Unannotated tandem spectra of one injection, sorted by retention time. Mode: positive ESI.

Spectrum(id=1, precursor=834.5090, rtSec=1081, masses=np.array([86.0962, 124.9996, 137.0596, 184.0731, 231.1750, 249.1850, 277.1799, 341.3044, 617.4781, 649.5014, 802.4850, 832.5822, 834.5107]), heights=np.array([34, 22, 75, 1000, 33, 70, 342, 21, 34, 38, 30, 23, 134]))

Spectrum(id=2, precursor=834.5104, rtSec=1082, masses=np.array([86.0957, 124.9993, 137.0591, 184.0728, 231.1743, 249.1845, 277.1792, 341.3051, 617.4758, 649.5016, 802.4847, 834.5098]), heights=np.array([35, 27, 74, 1000, 36, 57, 332, 21, 45, 42, 36, 138]))

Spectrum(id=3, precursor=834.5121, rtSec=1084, masses=np.array([184.0732, 277.1801, 617.4772, 649.5029, 834.5111]), heights=np.array([1000, 167, 90, 41, 181]))

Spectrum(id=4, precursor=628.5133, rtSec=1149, masses=np.array([81.0696, 85.0284, 95.0856, 151.1488, 628.5142]), heights=np.array([52, 663, 174, 213, 1000]))

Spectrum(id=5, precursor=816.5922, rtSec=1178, masses=np.array([104.1069, 184.0729, 813.6041, 816.5912]), heights=np.array([139, 1000, 25, 223]))

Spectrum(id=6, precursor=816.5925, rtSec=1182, masses=np.array([104.1068, 132.1018, 184.0733, 798.5873, 816.5939]), heights=np.array([246, 100, 1000, 33, 375]))

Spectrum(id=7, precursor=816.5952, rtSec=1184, masses=np.array([104.1070, 132.1020, 184.0738, 798.5881, 814.6373, 816.5961]), heights=np.array([315, 99, 1000, 33, 53, 485]))

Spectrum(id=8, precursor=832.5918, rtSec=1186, masses=np.array([104.1067, 132.1021, 184.0729, 786.5468, 830.5714, 832.5884]), heights=np.array([199, 97, 1000, 62, 32, 363]))

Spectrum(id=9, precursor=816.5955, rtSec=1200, masses=np.array([104.1071, 132.1020, 146.9822, 184.0736, 798.5880, 814.5767, 816.5971]), heights=np.array([1000, 376, 64, 592, 98, 87, 869]))

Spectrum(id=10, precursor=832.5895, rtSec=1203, masses=np.array([104.1072, 132.1018, 184.0735, 348.1657, 706.4855, 832.5909]), heights=np.array([272, 166, 1000, 27, 26, 469]))

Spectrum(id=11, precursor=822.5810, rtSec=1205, masses=np.array([104.1068, 132.1020, 184.0732, 196.0732, 820.5693]), heights=np.array([904, 271, 1000, 61, 775]))

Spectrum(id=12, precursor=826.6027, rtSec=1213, masses=np.array([104.1068, 184.0736, 824.6552, 826.6031]), heights=np.array([184, 1000, 60, 312]))

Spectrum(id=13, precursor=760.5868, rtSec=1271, masses=np.array([104.1062, 184.0730, 760.5801]), heights=np.array([33, 1000, 204]))

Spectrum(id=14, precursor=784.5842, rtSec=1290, masses=np.array([86.0953, 184.0728, 784.5839]), heights=np.array([43, 1000, 108]))

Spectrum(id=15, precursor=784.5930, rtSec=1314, masses=np.array([86.0957, 184.0727, 236.1483, 782.5905, 784.5961]), heights=np.array([40, 1000, 24, 32, 164]))

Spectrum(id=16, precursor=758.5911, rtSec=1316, masses=np.array([86.0960, 184.0726, 236.1487, 474.3788, 520.3629, 758.5890]), heights=np.array([25, 1000, 167, 100, 128, 548]))

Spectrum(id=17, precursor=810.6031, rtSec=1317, masses=np.array([86.0957, 184.0728, 808.5975, 810.6021]), heights=np.array([31, 1000, 76, 155]))

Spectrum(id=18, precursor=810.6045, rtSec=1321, masses=np.array([86.0959, 184.0727, 276.2672, 808.5846, 810.6017]), heights=np.array([41, 1000, 24, 66, 149]))

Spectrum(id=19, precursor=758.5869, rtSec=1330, masses=np.array([124.9994, 184.0727, 236.1486, 474.3783, 520.3635, 758.5885]), heights=np.array([39, 1000, 139, 70, 89, 364]))

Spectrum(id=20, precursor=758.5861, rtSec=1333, masses=np.array([86.0953, 184.0726, 236.1484, 520.3627, 758.5891]), heights=np.array([26, 1000, 139, 100, 374]))

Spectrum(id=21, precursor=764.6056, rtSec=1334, masses=np.array([86.0959, 184.0728, 764.6013]), heights=np.array([45, 1000, 124]))

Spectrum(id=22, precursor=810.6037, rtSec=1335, masses=np.array([86.0955, 184.0726, 236.1491, 808.5803, 810.6086]), heights=np.array([31, 1000, 33, 49, 156]))

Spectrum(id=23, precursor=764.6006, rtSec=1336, masses=np.array([86.0958, 184.0726, 764.5999]), heights=np.array([44, 1000, 140]))

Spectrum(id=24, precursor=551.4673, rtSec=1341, masses=np.array([81.0698, 137.0591, 231.1749, 277.1792, 519.4387]), heights=np.array([47, 872, 92, 1000, 160]))

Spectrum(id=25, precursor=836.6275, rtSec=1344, masses=np.array([86.0960, 184.0728, 522.3768, 836.6330]), heights=np.array([37, 1000, 127, 543]))

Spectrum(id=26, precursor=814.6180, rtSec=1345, masses=np.array([104.1067, 184.0725, 192.1226, 811.6105, 814.6155]), heights=np.array([100, 276, 18, 21, 1000]))

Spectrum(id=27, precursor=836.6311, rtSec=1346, masses=np.array([184.0727, 236.1488, 522.3785, 550.4089, 836.6341]), heights=np.array([1000, 127, 178, 49, 645]))

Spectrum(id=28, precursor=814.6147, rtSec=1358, masses=np.array([104.1059, 132.1010, 184.0726, 814.6151]), heights=np.array([127, 39, 617, 1000]))

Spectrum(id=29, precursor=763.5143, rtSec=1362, masses=np.array([86.0963, 101.0704, 124.9996, 184.0728, 236.1489, 761.5972]), heights=np.array([31, 1000, 26, 903, 30, 62]))

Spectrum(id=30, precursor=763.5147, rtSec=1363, masses=np.array([86.0963, 101.0702, 184.0725, 236.1484, 761.5935]), heights=np.array([27, 1000, 683, 21, 43]))

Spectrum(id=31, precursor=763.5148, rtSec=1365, masses=np.array([86.0958, 101.0702, 184.0726, 761.5928]), heights=np.array([33, 1000, 672, 47]))

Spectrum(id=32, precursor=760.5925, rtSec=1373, masses=np.array([101.0703, 124.9997, 184.0727, 236.1487, 758.5833, 760.5905]), heights=np.array([319, 30, 1000, 63, 54, 264]))

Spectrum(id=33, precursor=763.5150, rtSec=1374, masses=np.array([101.0702, 184.0725, 761.5954]), heights=np.array([625, 1000, 65]))

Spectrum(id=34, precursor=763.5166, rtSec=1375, masses=np.array([86.0961, 101.0704, 184.0725, 236.1481, 760.5905]), heights=np.array([41, 661, 1000, 27, 59]))

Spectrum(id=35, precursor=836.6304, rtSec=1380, masses=np.array([86.0960, 184.0727, 522.3776, 550.4089, 836.6329]), heights=np.array([34, 1000, 110, 47, 470]))

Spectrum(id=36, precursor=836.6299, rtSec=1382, masses=np.array([86.0957, 184.0728, 236.1482, 522.3773, 550.4104, 836.6313]), heights=np.array([28, 1000, 96, 164, 58, 529]))

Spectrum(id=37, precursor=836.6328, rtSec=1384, masses=np.array([86.0959, 184.0724, 522.3777, 550.4100, 836.6317]), heights=np.array([26, 1000, 143, 49, 551]))

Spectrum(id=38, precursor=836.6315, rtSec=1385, masses=np.array([86.0957, 184.0724, 522.3765, 836.6326]), heights=np.array([42, 1000, 141, 562]))

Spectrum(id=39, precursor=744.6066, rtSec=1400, masses=np.array([86.0959, 184.0726, 460.3985, 742.5704, 744.6080]), heights=np.array([51, 1000, 270, 91, 493]))

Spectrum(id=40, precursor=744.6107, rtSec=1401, masses=np.array([86.0960, 184.0723, 460.3976, 744.6082]), heights=np.array([38, 1000, 370, 545]))

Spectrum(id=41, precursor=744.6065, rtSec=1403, masses=np.array([124.9988, 184.0723, 460.3986, 744.6082]), heights=np.array([47, 1000, 514, 695]))

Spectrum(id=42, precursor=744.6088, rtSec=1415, masses=np.array([86.0961, 124.9994, 184.0729, 460.3999, 742.5714, 744.6091]), heights=np.array([47, 27, 1000, 320, 86, 444]))

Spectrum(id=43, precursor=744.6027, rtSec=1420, masses=np.array([86.0959, 124.9993, 184.0729, 460.3999, 742.5736, 744.6023]), heights=np.array([37, 34, 1000, 118, 72, 214]))

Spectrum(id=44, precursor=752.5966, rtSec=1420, masses=np.array([86.0959, 104.1066, 168.0780, 184.0729, 752.5993]), heights=np.array([50, 423, 924, 1000, 650]))

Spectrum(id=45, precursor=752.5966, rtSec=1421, masses=np.array([86.0956, 104.1067, 168.0783, 184.0731, 752.5995]), heights=np.array([42, 385, 882, 1000, 516]))

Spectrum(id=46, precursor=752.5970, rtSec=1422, masses=np.array([104.1068, 168.0786, 184.0732, 361.2729, 752.6010]), heights=np.array([279, 896, 1000, 38, 486]))

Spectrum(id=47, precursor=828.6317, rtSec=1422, masses=np.array([104.1064, 184.0729, 826.5901, 828.6322]), heights=np.array([378, 1000, 53, 477]))

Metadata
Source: Orbicella faveolata
Mass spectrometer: impact II
Preparation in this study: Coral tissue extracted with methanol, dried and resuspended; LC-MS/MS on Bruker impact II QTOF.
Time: Fall
Health: healthy (SCTLD absent)
Material: coral tissue extract
Setting: ECA
Title: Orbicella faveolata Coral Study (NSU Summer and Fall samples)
